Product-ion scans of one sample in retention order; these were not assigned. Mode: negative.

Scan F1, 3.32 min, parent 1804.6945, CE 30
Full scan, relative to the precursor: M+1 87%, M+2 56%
[70.729, 143]
[71.794, 163]
[74.084, 146]
[131.796, 165]
[234.903, 149]
[304.232, 1000]
[453.685, 162]
[705.209, 156]
[714.352, 196]
[919.321, 228]
[920.320, 229]
[1030.078, 163]

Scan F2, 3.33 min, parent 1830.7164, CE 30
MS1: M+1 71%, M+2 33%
[73.714, 140]
[78.874, 151]
[96.292, 175]
[125.891, 134]
[139.042, 176]
[304.247, 1000]
[421.156, 181]
[514.909, 164]
[568.059, 143]
[714.203, 151]
[714.323, 198]
[836.940, 150]
[1200.017, 186]

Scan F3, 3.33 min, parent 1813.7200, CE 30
[78.477, 179]
[78.958, 454]
[80.478, 202]
[141.287, 205]
[148.727, 257]
[157.473, 211]
[208.550, 208]
[304.250, 1000]
[774.598, 228]
[929.358, 239]
[1784.084, 228]

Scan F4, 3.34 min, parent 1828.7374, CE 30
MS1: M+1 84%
[81.219, 123]
[106.598, 109]
[114.994, 114]
[135.678, 124]
[139.386, 116]
[304.228, 241]
[304.267, 239]
[680.195, 144]
[943.373, 1000]
[944.366, 876]
[1121.543, 128]

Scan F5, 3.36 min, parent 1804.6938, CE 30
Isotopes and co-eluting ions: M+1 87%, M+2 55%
[86.794, 160]
[88.305, 145]
[98.442, 158]
[199.066, 173]
[276.115, 208]
[304.251, 1000]
[347.601, 174]
[563.206, 181]
[740.788, 234]
[920.329, 296]
[1550.435, 199]

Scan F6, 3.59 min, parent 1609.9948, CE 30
[109.560, 117]
[110.846, 109]
[150.911, 135]
[215.787, 120]
[279.233, 1000]
[279.735, 133]
[303.233, 580]
[304.232, 565]
[711.113, 153]
[793.510, 519]
[1040.130, 136]

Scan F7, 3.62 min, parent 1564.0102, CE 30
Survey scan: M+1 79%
[137.954, 48]
[279.233, 1000]
[280.237, 171]
[303.234, 60]
[304.248, 209]
[317.578, 49]
[390.767, 44]
[712.940, 62]
[769.505, 72]
[793.509, 55]
[904.647, 41]
[967.743, 43]
[1511.135, 48]

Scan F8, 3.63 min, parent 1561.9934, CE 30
[279.233, 1000]
[304.263, 79]
[769.499, 225]

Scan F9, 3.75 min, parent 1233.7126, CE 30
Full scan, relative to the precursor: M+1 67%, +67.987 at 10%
[87.007, 1000]
[101.933, 135]
[141.065, 130]
[159.890, 124]
[210.038, 145]
[290.090, 918]
[304.231, 281]
[312.072, 951]
[393.223, 139]
[465.346, 140]
[505.448, 153]
[647.625, 144]
[949.017, 153]
[1151.719, 248]
[1173.681, 742]
[1218.612, 143]

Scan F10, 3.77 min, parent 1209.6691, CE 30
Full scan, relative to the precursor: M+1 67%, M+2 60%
[87.007, 769]
[123.900, 202]
[285.174, 182]
[290.089, 993]
[304.244, 840]
[312.278, 153]
[327.400, 158]
[710.829, 185]
[710.974, 218]
[1151.702, 1000]
[1160.155, 169]

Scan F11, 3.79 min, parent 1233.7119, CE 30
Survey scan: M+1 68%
[87.007, 1000]
[166.022, 124]
[290.088, 638]
[304.243, 808]
[312.070, 948]
[378.875, 145]
[387.948, 157]
[403.046, 155]
[710.936, 168]
[1151.699, 308]
[1173.684, 708]

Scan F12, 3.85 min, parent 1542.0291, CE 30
[83.717, 156]
[97.450, 146]
[143.466, 157]
[219.894, 144]
[255.232, 785]
[272.312, 147]
[279.234, 658]
[281.250, 1000]
[303.235, 314]
[304.264, 603]
[424.652, 132]
[428.519, 152]
[505.658, 134]
[514.354, 160]
[745.499, 330]
[795.509, 333]
[992.472, 185]

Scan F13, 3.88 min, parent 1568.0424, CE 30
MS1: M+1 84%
[103.093, 67]
[152.584, 73]
[241.474, 73]
[264.694, 71]
[279.231, 696]
[280.237, 305]
[281.248, 1000]
[282.253, 120]
[303.232, 109]
[304.239, 463]
[444.087, 72]
[712.993, 91]
[771.508, 121]
[795.520, 90]
[931.770, 81]
[1164.450, 81]
[1346.765, 76]

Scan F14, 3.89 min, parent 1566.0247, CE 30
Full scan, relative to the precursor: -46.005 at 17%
[279.233, 1000]
[281.248, 998]
[304.243, 163]
[771.519, 448]

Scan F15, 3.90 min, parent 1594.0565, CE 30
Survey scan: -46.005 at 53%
[70.667, 147]
[103.203, 145]
[182.380, 133]
[202.020, 127]
[202.637, 162]
[279.234, 577]
[281.248, 1000]
[304.231, 629]
[329.254, 211]
[771.517, 322]
[821.537, 604]

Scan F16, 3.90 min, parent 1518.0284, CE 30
[85.549, 138]
[92.193, 132]
[142.448, 127]
[255.233, 566]
[279.234, 857]
[281.249, 1000]
[304.231, 296]
[304.267, 238]
[355.277, 143]
[357.974, 140]
[711.161, 193]
[745.503, 276]
[771.517, 295]

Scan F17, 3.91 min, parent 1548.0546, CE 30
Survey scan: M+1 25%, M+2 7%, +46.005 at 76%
[102.275, 173]
[120.261, 202]
[144.570, 172]
[279.233, 841]
[280.237, 674]
[281.247, 1000]
[282.252, 860]
[283.254, 254]
[304.228, 373]
[304.268, 335]
[573.850, 250]
[772.518, 278]
[773.515, 362]
[775.516, 204]

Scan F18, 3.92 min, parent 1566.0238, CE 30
[77.181, 51]
[199.435, 65]
[279.233, 742]
[280.237, 256]
[281.248, 1000]
[282.252, 243]
[303.234, 81]
[304.254, 281]
[447.590, 56]
[711.226, 71]
[770.925, 60]
[771.518, 255]
[772.539, 202]
[773.524, 90]
[795.518, 87]
[1078.316, 59]

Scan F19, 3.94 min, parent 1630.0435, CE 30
[117.221, 243]
[126.358, 208]
[153.672, 210]
[207.431, 218]
[255.232, 274]
[304.238, 1000]
[443.832, 207]
[711.132, 305]
[857.513, 910]

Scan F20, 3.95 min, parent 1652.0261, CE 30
[70.422, 166]
[90.343, 200]
[110.641, 159]
[182.055, 202]
[184.366, 178]
[205.755, 203]
[241.012, 352]
[255.232, 280]
[303.233, 245]
[304.263, 1000]
[452.728, 197]
[714.213, 262]
[857.513, 790]

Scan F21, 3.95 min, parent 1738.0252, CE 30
[78.958, 116]
[84.503, 46]
[93.230, 54]
[135.791, 47]
[152.994, 74]
[223.002, 76]
[241.012, 349]
[255.233, 509]
[303.116, 52]
[303.233, 358]
[304.232, 221]
[304.272, 100]
[391.228, 70]
[857.519, 1000]
[1306.340, 64]

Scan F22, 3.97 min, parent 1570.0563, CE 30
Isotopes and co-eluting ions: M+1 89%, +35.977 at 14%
[72.276, 223]
[105.979, 251]
[146.913, 267]
[279.233, 1000]
[304.228, 573]
[306.816, 282]
[307.265, 417]
[366.557, 287]
[711.073, 341]
[804.238, 258]

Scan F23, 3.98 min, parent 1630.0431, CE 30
[78.958, 324]
[152.994, 199]
[223.000, 124]
[241.013, 616]
[255.233, 593]
[303.233, 545]
[304.259, 260]
[394.325, 100]
[482.583, 86]
[553.275, 104]
[587.487, 86]
[713.778, 135]
[713.900, 123]
[857.517, 1000]
[858.525, 846]
[1080.832, 110]
[1366.643, 120]
[1574.434, 99]

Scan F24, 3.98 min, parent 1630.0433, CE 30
[78.958, 68]
[84.620, 50]
[120.730, 56]
[139.037, 57]
[148.162, 54]
[148.196, 60]
[223.001, 78]
[241.011, 348]
[249.307, 52]
[255.232, 236]
[256.984, 56]
[303.232, 337]
[304.234, 139]
[553.274, 75]
[711.149, 75]
[736.631, 58]
[857.524, 1000]

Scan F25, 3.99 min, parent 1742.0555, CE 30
[127.385, 151]
[152.995, 172]
[169.569, 139]
[241.012, 567]
[255.233, 712]
[281.248, 240]
[303.231, 452]
[304.230, 299]
[304.263, 176]
[390.682, 177]
[638.729, 146]
[857.515, 993]
[883.541, 1000]
[1357.239, 185]

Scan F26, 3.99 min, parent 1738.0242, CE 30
[96.307, 93]
[144.068, 92]
[152.995, 148]
[160.954, 88]
[163.551, 90]
[183.718, 89]
[241.012, 384]
[255.232, 535]
[273.251, 98]
[303.233, 152]
[304.226, 183]
[304.266, 259]
[335.709, 90]
[391.226, 126]
[645.259, 90]
[714.049, 127]
[857.517, 1000]
[1011.027, 99]

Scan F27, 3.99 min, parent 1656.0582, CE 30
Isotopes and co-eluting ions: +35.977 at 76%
[78.598, 227]
[92.181, 248]
[93.261, 227]
[109.080, 234]
[117.685, 232]
[129.332, 236]
[168.848, 226]
[179.672, 230]
[240.419, 216]
[255.234, 243]
[294.094, 243]
[304.254, 1000]
[411.911, 213]
[413.621, 240]
[502.997, 247]
[711.129, 379]
[857.517, 923]
[883.554, 239]

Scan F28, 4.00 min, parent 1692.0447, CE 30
[90.114, 153]
[168.059, 138]
[221.801, 163]
[234.718, 149]
[241.012, 563]
[255.234, 628]
[303.236, 188]
[304.251, 1000]
[318.411, 157]
[385.053, 156]
[448.409, 145]
[524.854, 149]
[568.061, 150]
[714.202, 322]
[833.516, 701]
[857.519, 688]
[864.487, 151]
[972.293, 182]

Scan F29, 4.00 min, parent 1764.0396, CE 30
[78.958, 194]
[81.039, 177]
[91.065, 219]
[103.114, 196]
[117.282, 202]
[140.813, 222]
[156.010, 224]
[188.234, 174]
[241.012, 347]
[303.232, 270]
[304.240, 1000]
[330.159, 205]
[399.214, 185]
[461.535, 171]
[630.709, 191]
[711.099, 338]
[857.515, 362]
[883.542, 204]

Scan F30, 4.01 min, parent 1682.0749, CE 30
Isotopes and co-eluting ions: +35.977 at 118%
[78.958, 209]
[147.038, 40]
[148.901, 40]
[152.995, 160]
[201.154, 41]
[223.000, 67]
[241.012, 351]
[281.249, 548]
[303.234, 345]
[304.246, 272]
[417.238, 59]
[431.177, 45]
[714.278, 70]
[883.533, 1000]
[1342.070, 55]

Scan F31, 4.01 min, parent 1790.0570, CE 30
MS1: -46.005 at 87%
[71.115, 150]
[72.129, 146]
[78.958, 258]
[152.994, 231]
[241.011, 707]
[271.344, 151]
[281.249, 961]
[303.233, 669]
[304.249, 668]
[485.452, 173]
[652.120, 163]
[711.095, 213]
[883.534, 1000]
[884.535, 631]

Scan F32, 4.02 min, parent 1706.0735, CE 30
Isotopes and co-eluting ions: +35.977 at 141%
[75.484, 49]
[78.958, 112]
[97.238, 50]
[152.996, 115]
[241.013, 253]
[281.250, 438]
[303.233, 140]
[304.229, 133]
[304.269, 108]
[364.018, 58]
[471.403, 67]
[711.014, 75]
[711.136, 72]
[883.535, 1000]
[1457.414, 75]

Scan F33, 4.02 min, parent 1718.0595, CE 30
[78.958, 314]
[103.413, 44]
[152.995, 278]
[223.001, 81]
[241.012, 514]
[255.233, 296]
[279.232, 316]
[281.249, 552]
[297.040, 59]
[303.232, 262]
[304.234, 237]
[304.268, 56]
[417.247, 52]
[579.289, 76]
[713.470, 68]
[833.520, 833]
[883.536, 1000]
[1121.332, 65]

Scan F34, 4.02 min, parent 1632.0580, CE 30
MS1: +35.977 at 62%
[85.313, 152]
[176.590, 197]
[255.234, 268]
[304.234, 1000]
[304.272, 360]
[713.733, 393]
[774.682, 182]
[833.523, 685]

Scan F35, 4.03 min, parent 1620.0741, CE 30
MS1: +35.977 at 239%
[70.473, 199]
[80.665, 204]
[89.052, 219]
[102.903, 238]
[107.175, 256]
[234.993, 225]
[248.995, 248]
[281.248, 1000]
[304.229, 572]
[305.249, 265]
[484.305, 233]
[580.112, 244]
[582.284, 262]
[711.086, 279]
[888.155, 237]
[1010.861, 231]

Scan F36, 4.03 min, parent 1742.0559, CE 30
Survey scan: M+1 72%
[70.488, 160]
[80.149, 153]
[80.714, 197]
[119.725, 155]
[241.012, 337]
[287.475, 173]
[304.249, 1000]
[333.117, 205]
[857.513, 390]
[883.528, 775]
[1199.305, 209]

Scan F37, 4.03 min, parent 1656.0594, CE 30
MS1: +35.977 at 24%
[76.069, 209]
[111.430, 244]
[304.235, 1000]
[358.685, 197]
[883.532, 788]

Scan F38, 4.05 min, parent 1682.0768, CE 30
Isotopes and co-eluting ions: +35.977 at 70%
[78.958, 125]
[164.950, 71]
[175.778, 67]
[241.011, 309]
[281.250, 500]
[303.233, 135]
[304.227, 151]
[313.316, 77]
[567.661, 94]
[664.899, 70]
[751.045, 70]
[883.537, 1000]
[1109.110, 77]
[1585.971, 83]

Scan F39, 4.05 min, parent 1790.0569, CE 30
[78.958, 219]
[104.100, 180]
[120.808, 211]
[241.011, 469]
[247.199, 200]
[281.251, 1000]
[303.234, 462]
[304.230, 687]
[318.783, 195]
[598.403, 213]
[710.484, 208]
[710.996, 259]
[711.124, 278]
[775.999, 239]
[883.533, 981]
[884.536, 991]
[1121.150, 214]

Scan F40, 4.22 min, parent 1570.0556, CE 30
[281.249, 1000]
[304.244, 166]
[773.532, 158]

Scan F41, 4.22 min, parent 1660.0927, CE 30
[72.773, 330]
[86.027, 397]
[90.267, 389]
[94.854, 360]
[96.993, 380]
[131.889, 370]
[151.968, 385]
[194.204, 364]
[209.227, 358]
[304.229, 1000]
[304.266, 798]
[305.248, 751]
[366.203, 420]
[581.405, 433]
[711.068, 487]
[885.556, 581]
[886.549, 693]

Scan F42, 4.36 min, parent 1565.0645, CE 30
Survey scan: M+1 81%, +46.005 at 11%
[79.484, 204]
[83.146, 189]
[86.986, 211]
[91.887, 214]
[101.218, 212]
[108.086, 209]
[108.577, 238]
[109.098, 183]
[120.885, 184]
[281.249, 249]
[304.233, 1000]
[304.268, 256]
[690.448, 292]
[725.930, 237]
[835.530, 467]

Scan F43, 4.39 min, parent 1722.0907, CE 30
[70.498, 74]
[78.958, 175]
[87.952, 77]
[89.700, 88]
[96.968, 82]
[106.344, 89]
[152.995, 126]
[223.002, 121]
[241.012, 511]
[255.233, 200]
[281.249, 380]
[283.264, 550]
[303.235, 287]
[304.254, 432]
[711.161, 88]
[835.535, 1000]
[885.549, 952]
[1060.660, 86]

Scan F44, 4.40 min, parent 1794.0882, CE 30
[78.958, 175]
[152.995, 214]
[163.300, 156]
[168.837, 152]
[210.047, 188]
[241.012, 751]
[283.265, 1000]
[303.233, 652]
[304.231, 285]
[304.263, 286]
[383.197, 195]
[885.540, 835]
[886.551, 977]
[1329.892, 178]
[1586.963, 213]

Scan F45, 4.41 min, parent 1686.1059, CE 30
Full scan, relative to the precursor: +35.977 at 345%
[78.958, 152]
[88.557, 129]
[120.983, 135]
[164.245, 157]
[215.013, 128]
[241.012, 241]
[257.033, 145]
[283.263, 501]
[303.232, 245]
[304.258, 707]
[379.127, 131]
[714.068, 177]
[885.551, 1000]
[1053.849, 155]
[1120.137, 136]
[1200.008, 142]
[1551.560, 161]
[1603.070, 139]

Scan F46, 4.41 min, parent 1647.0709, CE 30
[70.026, 296]
[74.683, 230]
[96.276, 271]
[99.862, 292]
[124.312, 315]
[241.013, 353]
[304.263, 1000]
[443.774, 298]
[815.576, 293]
[886.553, 433]
[1187.919, 268]

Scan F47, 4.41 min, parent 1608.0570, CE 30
[71.266, 197]
[79.552, 174]
[81.341, 181]
[81.746, 179]
[93.529, 197]
[108.518, 169]
[168.653, 168]
[241.012, 262]
[283.266, 417]
[304.246, 968]
[419.428, 186]
[885.544, 1000]
[901.613, 234]

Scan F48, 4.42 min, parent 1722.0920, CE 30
[78.957, 199]
[92.068, 168]
[96.968, 215]
[217.532, 167]
[241.011, 652]
[253.218, 200]
[283.264, 819]
[303.233, 329]
[304.254, 815]
[309.683, 157]
[419.255, 206]
[835.529, 342]
[836.538, 297]
[885.546, 1000]
[886.548, 792]
[1192.974, 193]
[1301.607, 174]
[1361.794, 174]

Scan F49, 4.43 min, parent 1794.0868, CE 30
[78.958, 385]
[82.165, 237]
[108.181, 224]
[152.995, 239]
[170.816, 217]
[231.849, 227]
[241.013, 504]
[283.264, 911]
[284.268, 243]
[303.233, 427]
[304.259, 657]
[392.144, 208]
[407.049, 247]
[524.562, 257]
[529.297, 213]
[711.070, 292]
[885.549, 1000]
[886.551, 921]

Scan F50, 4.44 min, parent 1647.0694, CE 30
[72.644, 163]
[110.255, 170]
[157.656, 167]
[167.784, 158]
[304.230, 651]
[700.368, 193]
[714.004, 271]
[885.550, 1000]
[1627.884, 194]

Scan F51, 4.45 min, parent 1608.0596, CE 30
[78.958, 107]
[93.509, 74]
[152.995, 110]
[162.041, 67]
[241.012, 415]
[266.042, 68]
[283.265, 521]
[284.268, 87]
[303.233, 266]
[304.229, 146]
[304.270, 135]
[419.260, 79]
[431.833, 65]
[470.874, 69]
[885.550, 793]
[886.554, 1000]
[991.075, 77]
[1570.498, 76]

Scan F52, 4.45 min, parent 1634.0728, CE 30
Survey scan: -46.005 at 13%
[71.458, 137]
[80.529, 151]
[81.409, 157]
[83.211, 146]
[89.743, 141]
[112.973, 148]
[134.368, 161]
[222.328, 182]
[304.256, 817]
[357.319, 152]
[498.075, 168]
[581.825, 155]
[711.107, 197]
[885.546, 1000]

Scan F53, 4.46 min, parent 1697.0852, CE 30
[76.455, 65]
[78.958, 209]
[152.994, 88]
[173.847, 59]
[241.012, 268]
[247.348, 59]
[283.264, 513]
[303.234, 344]
[304.222, 123]
[304.263, 224]
[306.152, 64]
[847.008, 65]
[885.549, 1000]
[1444.902, 64]

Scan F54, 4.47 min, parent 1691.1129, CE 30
[109.169, 102]
[126.207, 114]
[152.233, 108]
[152.995, 139]
[241.012, 393]
[249.846, 113]
[262.588, 104]
[283.263, 248]
[291.662, 131]
[303.232, 243]
[304.225, 210]
[304.266, 235]
[320.687, 126]
[398.463, 107]
[885.550, 1000]
[1040.058, 117]
[1544.238, 134]

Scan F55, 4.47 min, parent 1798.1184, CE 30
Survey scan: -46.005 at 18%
[75.562, 209]
[112.563, 201]
[210.494, 239]
[241.011, 257]
[283.263, 353]
[304.227, 280]
[304.261, 438]
[329.481, 231]
[391.118, 202]
[711.122, 282]
[885.547, 1000]
[911.570, 419]

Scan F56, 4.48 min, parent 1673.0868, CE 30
[73.972, 271]
[93.186, 255]
[103.349, 269]
[172.414, 370]
[279.233, 394]
[283.264, 1000]
[304.227, 522]
[304.266, 718]
[323.752, 307]
[458.463, 317]
[606.708, 352]
[861.538, 411]
[1378.557, 312]

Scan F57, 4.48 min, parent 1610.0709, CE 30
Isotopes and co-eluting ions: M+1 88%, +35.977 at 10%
[153.035, 163]
[241.012, 300]
[283.265, 292]
[304.236, 895]
[344.388, 167]
[495.128, 174]
[498.255, 154]
[547.389, 167]
[861.546, 1000]
[1427.660, 201]

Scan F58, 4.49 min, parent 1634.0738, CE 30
[140.910, 214]
[241.012, 367]
[260.242, 148]
[283.263, 345]
[304.230, 496]
[304.270, 377]
[713.794, 216]
[885.545, 1000]

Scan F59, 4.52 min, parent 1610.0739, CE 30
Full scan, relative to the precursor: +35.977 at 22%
[70.478, 169]
[75.083, 160]
[88.581, 194]
[90.625, 165]
[279.230, 216]
[283.263, 237]
[304.242, 1000]
[338.389, 204]
[421.540, 174]
[434.534, 220]
[456.238, 185]
[861.546, 827]

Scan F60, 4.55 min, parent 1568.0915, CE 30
[78.958, 158]
[85.455, 121]
[135.979, 122]
[149.211, 127]
[152.995, 604]
[154.177, 147]
[175.786, 150]
[271.795, 134]
[279.234, 179]
[283.265, 1000]
[291.964, 130]
[293.466, 147]
[304.221, 151]
[304.258, 683]
[419.260, 234]
[699.502, 508]
[711.040, 223]
[786.528, 483]

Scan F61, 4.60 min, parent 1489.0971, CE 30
[78.958, 389]
[85.089, 83]
[152.995, 424]
[279.233, 184]
[280.779, 92]
[281.248, 121]
[283.264, 1000]
[304.221, 119]
[304.256, 541]
[382.150, 113]
[407.363, 87]
[419.255, 354]
[496.408, 98]
[699.495, 420]
[712.131, 176]
[786.529, 447]
[919.901, 104]
[935.600, 112]

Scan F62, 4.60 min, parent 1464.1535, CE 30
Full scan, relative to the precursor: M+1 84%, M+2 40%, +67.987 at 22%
[78.958, 290]
[168.042, 269]
[304.233, 84]
[687.546, 1000]

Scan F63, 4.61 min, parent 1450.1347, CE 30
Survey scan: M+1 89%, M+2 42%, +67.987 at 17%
[78.958, 237]
[168.042, 312]
[304.226, 47]
[304.267, 41]
[687.545, 1000]

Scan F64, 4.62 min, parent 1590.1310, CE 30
[100.471, 155]
[102.514, 170]
[140.109, 167]
[283.265, 266]
[304.258, 1000]
[305.250, 203]
[351.381, 161]
[355.808, 160]
[654.964, 174]
[714.233, 267]
[887.558, 581]
[1021.343, 191]
[1415.677, 180]

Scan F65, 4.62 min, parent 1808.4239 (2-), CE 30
[78.958, 204]
[98.364, 54]
[119.609, 50]
[130.215, 44]
[168.042, 206]
[304.269, 96]
[687.546, 1000]
[688.543, 336]
[711.071, 64]
[1094.806, 60]
[2770.329, 49]

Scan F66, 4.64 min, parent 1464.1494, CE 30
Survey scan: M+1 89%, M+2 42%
[78.958, 235]
[168.042, 234]
[687.545, 1000]

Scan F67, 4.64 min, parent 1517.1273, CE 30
[85.897, 266]
[153.570, 280]
[168.042, 540]
[229.137, 254]
[304.235, 336]
[304.265, 341]
[687.545, 1000]
[688.545, 377]
[1104.750, 281]
[1330.190, 271]
[1337.545, 302]

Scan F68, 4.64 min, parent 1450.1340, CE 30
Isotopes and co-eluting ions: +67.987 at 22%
[78.958, 229]
[168.043, 275]
[304.240, 97]
[687.545, 1000]

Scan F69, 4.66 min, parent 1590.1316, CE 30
[78.645, 133]
[78.958, 208]
[185.707, 142]
[189.193, 140]
[241.012, 183]
[283.264, 551]
[304.216, 149]
[304.256, 616]
[305.249, 313]
[414.309, 133]
[439.338, 134]
[442.596, 139]
[492.499, 149]
[525.869, 140]
[887.563, 1000]
[1110.816, 142]
[1379.665, 159]
[1553.552, 175]

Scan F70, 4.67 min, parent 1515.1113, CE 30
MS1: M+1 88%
[74.382, 87]
[78.958, 370]
[92.561, 86]
[152.995, 335]
[168.442, 80]
[283.263, 1000]
[304.241, 453]
[305.249, 160]
[419.257, 178]
[437.268, 120]
[470.291, 83]
[478.268, 108]
[711.156, 116]
[725.512, 189]
[812.544, 312]

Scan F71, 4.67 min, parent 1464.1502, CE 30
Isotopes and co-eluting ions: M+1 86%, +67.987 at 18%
[75.018, 47]
[78.958, 210]
[81.874, 47]
[168.042, 205]
[304.252, 298]
[376.958, 60]
[394.120, 52]
[409.283, 52]
[687.547, 1000]
[794.138, 58]
[1121.892, 63]
[1216.646, 64]
[1369.090, 76]

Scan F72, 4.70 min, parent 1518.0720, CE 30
[78.958, 146]
[94.666, 68]
[99.234, 77]
[111.969, 71]
[128.352, 75]
[152.995, 481]
[164.980, 79]
[189.511, 73]
[283.264, 1000]
[304.254, 319]
[305.249, 291]
[402.027, 90]
[419.255, 345]
[437.266, 90]
[725.511, 433]
[812.537, 300]
[825.010, 86]
[827.225, 100]

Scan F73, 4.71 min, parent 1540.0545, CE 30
[78.958, 275]
[107.297, 110]
[152.995, 699]
[169.690, 109]
[283.263, 750]
[304.232, 570]
[305.250, 217]
[546.284, 170]
[801.391, 146]
[834.534, 1000]

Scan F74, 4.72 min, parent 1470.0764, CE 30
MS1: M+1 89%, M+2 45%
[74.065, 57]
[116.125, 64]
[227.202, 550]
[255.233, 1000]
[304.254, 341]
[690.512, 864]

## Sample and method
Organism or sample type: Homo sapiens
Mass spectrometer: Thermo Q Exactive HF hybrid Orbitrap
Preparation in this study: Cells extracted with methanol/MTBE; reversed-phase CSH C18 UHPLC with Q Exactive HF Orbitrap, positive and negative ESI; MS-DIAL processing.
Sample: treatment: fatty acid supplementation; mass range: highmz; material: iPSC-derived cardiomyocytes; method: reversed phase C18, negative mode; genotype: wild type; time: 12 days
Title: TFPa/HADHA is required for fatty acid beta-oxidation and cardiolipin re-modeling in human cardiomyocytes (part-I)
